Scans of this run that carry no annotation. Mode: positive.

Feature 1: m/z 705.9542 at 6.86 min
[133.0847]=223 | [283.2609]=999 | [284.2655]=175 | [365.1348]=647 | [694.9568]=157
[697.4410]=146 | [702.5405]=470 | [703.4736]=309 | [703.5350]=401 | [703.9725]=389

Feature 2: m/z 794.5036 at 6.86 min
[133.0855]=164 | [283.2633]=999 | [284.2648]=219 | [790.5848]=175 | [791.5247]=327
[791.5899]=184 | [792.0240]=449 | [792.5273]=306 | [792.5942]=86 | [794.5013]=577

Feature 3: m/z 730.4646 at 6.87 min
[133.0884]=165 | [283.2626]=992 | [284.2646]=155 | [481.2599]=132 | [719.4783]=171
[719.9534]=129 | [727.4301]=175 | [727.9587]=999 | [728.4631]=422 | [728.9625]=260

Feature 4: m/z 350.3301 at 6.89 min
[107.0675]=48 | [113.1335]=48 | [119.0887]=104 | [133.0856]=98 | [151.0959]=999
[152.0989]=118 | [183.2160]=92 | [250.1745]=56 | [297.2464]=46 | [333.2983]=258

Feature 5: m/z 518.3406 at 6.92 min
[110.1067]=94 | [124.9877]=102 | [177.1127]=172 | [281.2489]=102 | [283.2602]=176
[421.3501]=999 | [421.4797]=98 | [422.3525]=164 | [438.3765]=508 | [440.3938]=94

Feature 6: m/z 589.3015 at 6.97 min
[117.0923]=72 | [142.9391]=57 | [163.0786]=59 | [177.1121]=62 | [238.0727]=64
[283.2644]=89 | [469.3378]=62 | [483.2841]=72 | [558.2235]=69 | [589.3012]=999

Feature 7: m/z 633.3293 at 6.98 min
[142.9364]=109 | [177.1128]=81 | [261.1068]=78 | [274.1801]=78 | [281.0982]=81
[513.3781]=114 | [630.2382]=198 | [631.2411]=148 | [631.4426]=89 | [633.3254]=999

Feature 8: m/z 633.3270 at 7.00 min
[142.9380]=86 | [177.1150]=98 | [513.3809]=86 | [514.3803]=101 | [622.9312]=98
[623.4417]=203 | [630.2383]=100 | [631.2482]=129 | [631.4491]=113 | [633.3214]=999

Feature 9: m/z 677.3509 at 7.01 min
[133.0923]=100 | [337.1031]=173 | [365.1368]=290 | [366.1358]=103 | [557.4028]=173
[558.4127]=123 | [573.3920]=103 | [639.4665]=90 | [674.4780]=87 | [677.3493]=999

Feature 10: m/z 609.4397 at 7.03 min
[163.0765]=138 | [177.1133]=141 | [526.4347]=197 | [527.4371]=118 | [531.3857]=414
[532.3903]=223 | [600.9268]=506 | [601.4263]=135 | [601.9188]=138 | [609.4324]=999

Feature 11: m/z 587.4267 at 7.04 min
[124.0802]=73 | [133.0856]=143 | [177.1161]=91 | [252.1689]=45 | [459.5483]=43
[578.9127]=199 | [579.4093]=294 | [579.9053]=70 | [582.3799]=48 | [587.4244]=999

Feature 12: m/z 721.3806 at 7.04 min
[133.0877]=48 | [183.0933]=46 | [239.0800]=46 | [284.1154]=52 | [431.7706]=61
[601.4266]=249 | [617.4299]=59 | [621.4382]=67 | [641.4719]=59 | [721.3756]=999

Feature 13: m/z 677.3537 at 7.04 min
[142.9392]=126 | [283.2659]=105 | [287.1499]=90 | [337.1049]=352 | [365.1341]=223
[435.0778]=87 | [557.3979]=111 | [575.4166]=120 | [675.4688]=99 | [677.3489]=999

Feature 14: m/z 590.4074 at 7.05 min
[133.0851]=211 | [224.1735]=205 | [283.2715]=186 | [578.9186]=372 | [579.4101]=459
[587.4248]=999 | [587.9253]=639 | [588.4254]=961 | [588.5436]=248 | [590.4006]=490

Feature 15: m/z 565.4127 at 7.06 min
[133.0878]=92 | [177.1109]=94 | [317.7043]=67 | [517.3577]=70 | [556.8984]=247
[557.3973]=236 | [557.8975]=69 | [559.3739]=169 | [559.8721]=130 | [565.4097]=999

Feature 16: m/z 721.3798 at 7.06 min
[283.1073]=92 | [384.4328]=81 | [601.4270]=382 | [602.4288]=167 | [603.4429]=75
[616.3216]=78 | [621.4382]=110 | [622.4473]=78 | [641.4835]=161 | [721.3745]=999

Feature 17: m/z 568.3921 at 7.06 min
[133.0845]=160 | [177.1095]=157 | [516.8671]=168 | [556.8947]=325 | [557.3981]=634
[559.3760]=237 | [565.4112]=868 | [565.9105]=594 | [566.7819]=164 | [568.3881]=999

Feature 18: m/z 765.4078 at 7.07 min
[133.0854]=77 | [469.3602]=72 | [645.4572]=534 | [646.4454]=121 | [664.4617]=103
[665.4637]=192 | [685.5057]=112 | [760.7963]=75 | [762.5082]=80 | [765.4048]=999

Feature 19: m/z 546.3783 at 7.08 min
[133.0837]=222 | [534.8893]=323 | [535.3856]=352 | [535.8873]=234 | [537.3598]=312
[537.8607]=159 | [543.3961]=595 | [543.8977]=852 | [544.3997]=419 | [546.3756]=999

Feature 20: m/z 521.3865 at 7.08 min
[133.0853]=210 | [470.3583]=106 | [472.8270]=167 | [473.3213]=109 | [512.8696]=747
[513.3706]=300 | [513.8694]=191 | [515.3449]=178 | [515.8504]=109 | [521.3838]=999

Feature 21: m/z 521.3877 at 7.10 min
[133.0856]=109 | [414.7645]=76 | [512.8705]=605 | [513.3711]=305 | [513.8737]=89
[514.3791]=45 | [515.3477]=182 | [515.8546]=63 | [516.3513]=51 | [521.3862]=999

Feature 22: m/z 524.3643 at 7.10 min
[133.0837]=243 | [512.8700]=417 | [513.3738]=734 | [513.8743]=428 | [515.3494]=575
[515.8535]=299 | [521.3829]=833 | [521.8878]=999 | [522.3931]=431 | [524.3627]=807

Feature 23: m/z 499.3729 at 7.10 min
[375.1957]=60 | [385.2380]=60 | [395.7282]=69 | [439.2107]=60 | [490.8559]=651
[491.3557]=358 | [491.8597]=98 | [493.3374]=172 | [493.8380]=88 | [499.3733]=999

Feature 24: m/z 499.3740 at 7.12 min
[133.0867]=143 | [393.2462]=89 | [395.2275]=99 | [490.8579]=745 | [491.3581]=414
[491.8630]=155 | [492.3568]=88 | [493.3353]=398 | [493.8385]=164 | [499.3716]=999

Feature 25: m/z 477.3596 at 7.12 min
[133.0868]=183 | [362.2181]=108 | [370.7354]=160 | [468.8441]=999 | [469.3412]=690
[469.8468]=196 | [470.3432]=108 | [471.3225]=417 | [471.8263]=232 | [477.3586]=646

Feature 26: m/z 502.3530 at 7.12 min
[133.0854]=263 | [439.2012]=145 | [490.8539]=668 | [491.3585]=554 | [493.3357]=640
[493.8325]=356 | [499.3715]=999 | [499.8706]=430 | [500.3711]=294 | [502.3515]=783

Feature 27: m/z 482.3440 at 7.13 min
[177.1134]=181 | [210.1159]=215 | [373.7172]=207 | [471.3223]=999 | [471.8237]=502
[472.3273]=329 | [472.8281]=244 | [479.8345]=986 | [480.3350]=443 | [480.8372]=476

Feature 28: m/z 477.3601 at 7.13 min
[133.0858]=87 | [370.7370]=89 | [373.2131]=111 | [468.8456]=999 | [469.3455]=467
[469.8447]=213 | [471.3223]=558 | [471.8223]=208 | [472.3244]=76 | [477.3588]=760

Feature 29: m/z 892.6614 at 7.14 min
[133.0865]=64 | [177.1097]=38 | [227.2004]=30 | [309.1826]=30 | [311.2962]=32
[674.8912]=31 | [774.6506]=30 | [875.6340]=69 | [876.6368]=46 | [892.6522]=999

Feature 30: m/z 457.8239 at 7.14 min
[177.1115]=205 | [446.8300]=846 | [447.3317]=419 | [447.8311]=241 | [449.3101]=721
[449.8076]=525 | [450.3117]=254 | [455.3435]=223 | [455.8404]=247 | [457.8214]=999

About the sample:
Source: Homo sapiens
Acquired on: maXis
Preparation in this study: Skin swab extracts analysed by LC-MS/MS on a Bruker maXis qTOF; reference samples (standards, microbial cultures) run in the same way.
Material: skin swab
Dataset: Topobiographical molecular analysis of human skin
